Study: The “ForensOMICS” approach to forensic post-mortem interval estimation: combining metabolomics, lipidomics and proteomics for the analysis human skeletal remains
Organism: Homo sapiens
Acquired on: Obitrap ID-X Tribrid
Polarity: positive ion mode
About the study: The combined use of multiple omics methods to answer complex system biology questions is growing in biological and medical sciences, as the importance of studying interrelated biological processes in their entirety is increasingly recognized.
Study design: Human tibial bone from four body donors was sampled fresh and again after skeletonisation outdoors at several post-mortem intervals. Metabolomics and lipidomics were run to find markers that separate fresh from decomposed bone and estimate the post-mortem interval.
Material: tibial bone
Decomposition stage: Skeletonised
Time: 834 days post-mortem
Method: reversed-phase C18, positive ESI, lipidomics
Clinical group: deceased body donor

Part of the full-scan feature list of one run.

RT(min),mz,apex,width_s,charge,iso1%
4.30,713.010,2.8e5,5,-,-
4.30,909.622,2.7e5,4,2,105
4.30,583.745,2.6e5,5,-,-
4.30,622.440,2.6e5,8,-,-
4.30,668.984,2.5e5,8,-,-
4.30,594.509,2.5e5,5,-,-
4.30,656.531,2.4e5,9,-,-
4.30,735.023,2.4e5,6,-,-
4.32,577.744,6.0e5,6,-,-
4.32,519.377,3.0e5,7,-,-
4.32,469.362,2.8e5,5,2,51
4.33,946.153,2.4e5,9,-,-
4.34,475.369,4.8e5,5,1,29
4.34,583.409,2.6e5,3,-,-
4.39,544.427,3.6e5,13,-,-
4.42,770.550,1.1e6,4,-,-
4.42,378.359,1.0e6,12,-,-
4.42,510.437,1.0e6,3,1,23
4.42,602.489,1.0e6,6,1,34
4.42,792.563,9.2e5,4,-,-
4.42,422.385,9.1e5,6,1,26
4.42,466.411,8.4e5,5,1,43
4.42,464.374,8.4e5,5,1,32
4.42,857.599,7.8e5,5,2,112
4.42,628.499,7.3e5,5,-,-
4.42,554.463,7.1e5,2,1,22
4.42,548.392,7.1e5,6,-,-
4.42,594.445,7.0e5,12,-,-
4.42,536.489,6.2e5,3,1,20
4.42,879.611,6.1e5,3,1,66
4.42,821.570,5.9e5,5,-,-
4.42,469.393,5.9e5,5,-,-
4.42,526.395,5.5e5,11,-,-
4.42,747.567,5.5e5,6,1,30
4.42,602.443,5.5e5,5,-,-
4.42,436.364,5.3e5,5,-,-
4.42,800.561,5.3e5,2,-,-
4.42,554.060,5.0e5,3,-,-
4.42,364.343,4.7e5,6,-,-
4.42,878.640,4.5e5,6,1,18
4.42,901.625,4.5e5,3,2,121
4.42,816.641,4.4e5,5,1,72
4.42,658.475,4.4e5,5,-,-
4.42,876.661,4.3e5,12,-,-
4.42,865.595,4.0e5,2,1,60
4.42,673.495,4.0e5,3,2,45
4.42,716.552,3.9e5,6,-,-
4.42,791.594,3.8e5,6,-,-
4.42,550.419,3.8e5,19,-,-
4.42,1052.766,3.7e5,2,1,58
4.42,583.410,3.7e5,4,-,-
4.42,497.425,3.7e5,6,-,-
4.42,629.468,3.6e5,11,1,33
4.42,717.521,3.6e5,3,2,76
4.42,636.781,3.6e5,4,3,83
4.42,702.500,3.4e5,4,-,-
4.42,761.547,3.3e5,3,1,38
4.42,598.489,3.2e5,3,-,-
4.42,682.583,3.0e5,11,-,-
4.42,528.439,3.0e5,5,-,-
4.42,760.579,2.9e5,8,-,-
4.42,805.573,2.9e5,2,-,-
4.42,607.764,2.8e5,11,-,-
4.42,491.877,2.7e5,7,-,-
4.42,483.879,2.7e5,6,2,48
4.42,524.452,2.7e5,5,-,-
4.42,864.625,2.7e5,4,-,-
4.42,480.390,2.7e5,6,1,47
4.42,608.400,2.6e5,4,-,-
4.42,804.605,2.5e5,9,-,-
4.42,616.960,2.5e5,14,-,-
4.42,568.478,2.4e5,2,-,-
4.42,627.437,2.4e5,4,-,-
4.42,520.333,2.4e5,2,-,-
4.42,514.377,2.4e5,3,-,-
4.42,881.117,2.3e5,5,-,-
4.42,392.374,2.2e5,12,-,-
4.42,624.957,2.2e5,5,-,-
4.43,527.905,6.8e5,26,2,47
4.43,419.317,5.0e5,24,1,29
4.43,568.735,3.4e5,5,-,-
4.43,470.351,3.2e5,5,-,-
4.43,682.999,3.0e5,6,-,-
4.45,518.411,1.1e6,7,1,34
4.51,366.316,3.2e5,6,1,33
4.51,1050.700,3.1e5,4,1,48
4.52,1005.642,5.5e5,8,1,73
4.53,505.892,4.3e5,10,-,-
4.53,495.489,3.3e5,6,1,32
4.53,598.488,2.9e5,6,-,-
4.56,505.291,9.0e5,5,1,33
4.56,992.745,6.3e5,6,-,-
4.56,843.583,5.4e5,4,-,-
4.56,738.610,5.1e5,4,1,52
4.56,554.463,5.0e5,6,-,-
4.56,923.637,3.6e5,3,-,-
4.56,524.375,3.6e5,14,-,-
4.56,1140.817,3.4e5,2,-,-
4.56,790.640,3.3e5,2,1,45
4.56,744.583,3.2e5,5,1,67
